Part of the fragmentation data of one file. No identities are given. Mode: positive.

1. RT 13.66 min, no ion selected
211.10/100
208.10/75
228.50/75
252.00/75
185.40/50
189.90/50
196.00/50
202.70/50
203.10/50
208.30/50
277.30/50
288.90/50
289.30/50
291.80/50
298.60/50
335.60/50
342.80/50
344.50/50
374.90/50
409.70/50
419.40/50
196.30/25

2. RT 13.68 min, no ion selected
207.90/100
322.50/100
208.60/75
252.00/75
269.40/75
342.20/75
202.10/50
204.40/50
208.30/50
233.60/50
240.10/50
259.10/50
269.20/50
304.60/50
399.70/50
185.90/25
187.10/25
211.00/25
213.30/25
213.70/25
227.10/25
228.40/25

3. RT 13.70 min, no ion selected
211.07/100
189.90/75
211.50/75
186.30/50
188.10/50
191.30/50
207.80/50
208.17/50
212.90/50
226.40/50
256.90/50
264.20/50
264.50/50
275.50/50
277.20/50
306.40/50
335.30/50
357.10/50
372.00/50
401.50/50
186.90/25
192.90/25

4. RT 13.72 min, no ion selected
207.93/100
208.06/60
185.20/40
186.00/40
196.40/40
199.00/40
199.40/40
207.70/40
208.30/40
210.50/40
211.30/40
225.00/40
225.20/40
228.50/40
234.10/40
242.90/40
257.30/40
266.00/40
273.50/40
296.17/40
307.50/40
314.60/40

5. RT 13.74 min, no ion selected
196.10/100
232.30/100
198.40/67
207.90/67
211.00/67
214.60/67
215.10/67
218.10/67
229.30/67
257.90/67
258.30/67
261.60/67
262.60/67
267.60/67
273.40/67
279.90/67
281.00/67
289.30/67
317.30/67
339.70/67
354.10/67
388.40/67

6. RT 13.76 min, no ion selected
211.13/100
216.80/42
185.40/25
313.80/25
323.10/25
191.10/17
202.50/17
208.00/17
208.25/17
210.70/17
210.90/17
214.10/17
227.90/17
236.30/17
240.40/17
245.90/17
258.90/17
264.60/17
280.40/17
281.30/17
282.90/17
290.20/17

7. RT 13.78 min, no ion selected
208.40/100
211.80/67
193.90/50
208.00/50
213.10/50
215.90/50
219.30/50
185.30/33
191.20/33
207.00/33
207.70/33
211.00/33
215.10/33
224.90/33
225.90/33
230.50/33
235.30/33
245.90/33
254.80/33
271.90/33
272.40/33
289.70/33

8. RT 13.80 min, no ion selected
270.90/100
189.00/67
191.90/67
193.40/67
199.40/67
210.90/67
211.20/67
214.40/67
216.80/67
217.00/67
218.10/67
226.70/67
227.00/67
228.35/67
228.90/67
255.10/67
257.30/67
261.20/67
264.30/67
271.10/67
286.10/67
307.90/67

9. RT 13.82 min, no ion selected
208.40/100
214.20/75
280.20/75
185.30/50
186.10/50
224.30/50
230.30/50
242.80/50
246.00/50
247.00/50
271.20/50
281.30/50
308.30/50
320.40/50
325.70/50
398.40/50
416.30/50
194.40/25
198.20/25
205.30/25
209.30/25
216.80/25

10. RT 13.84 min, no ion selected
202.60/100
244.20/100
214.00/75
260.10/75
302.20/75
186.80/50
187.40/50
228.23/50
247.90/50
252.23/50
276.20/50
280.30/50
308.90/50
399.60/50
416.40/50
187.10/25
197.10/25
198.40/25
208.20/25
210.80/25
229.80/25
236.90/25

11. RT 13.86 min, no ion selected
314.00/100
185.20/60
200.80/60
226.90/60
358.10/60
419.70/60
186.30/40
202.70/40
211.05/40
212.93/40
213.30/40
216.45/40
227.50/40
231.20/40
253.95/40
261.60/40
278.00/40
283.00/40
288.50/40
304.30/40
325.00/40
376.10/40

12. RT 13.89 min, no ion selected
228.30/100
207.83/67
194.20/50
187.30/33
201.50/33
202.20/33
211.33/33
235.80/33
239.20/33
244.20/33
246.50/33
247.90/33
248.40/33
272.80/33
284.20/33
304.20/33
359.80/33
185.80/17
193.00/17
196.00/17
200.50/17
202.00/17

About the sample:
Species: Homo sapiens
Acquired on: ABI Sciex 5500 QTrap
Strain: BT-474
Method: HILIC, ZIC-HILIC, triple-quadrupole precursor ion scan m/z 85
Treatment: TVB-2640
Dose: 50 nM
Medium: RPMI-1640 with 10% dialyzed FBS
Material: breast cancer cells
Time: 24 h
Study: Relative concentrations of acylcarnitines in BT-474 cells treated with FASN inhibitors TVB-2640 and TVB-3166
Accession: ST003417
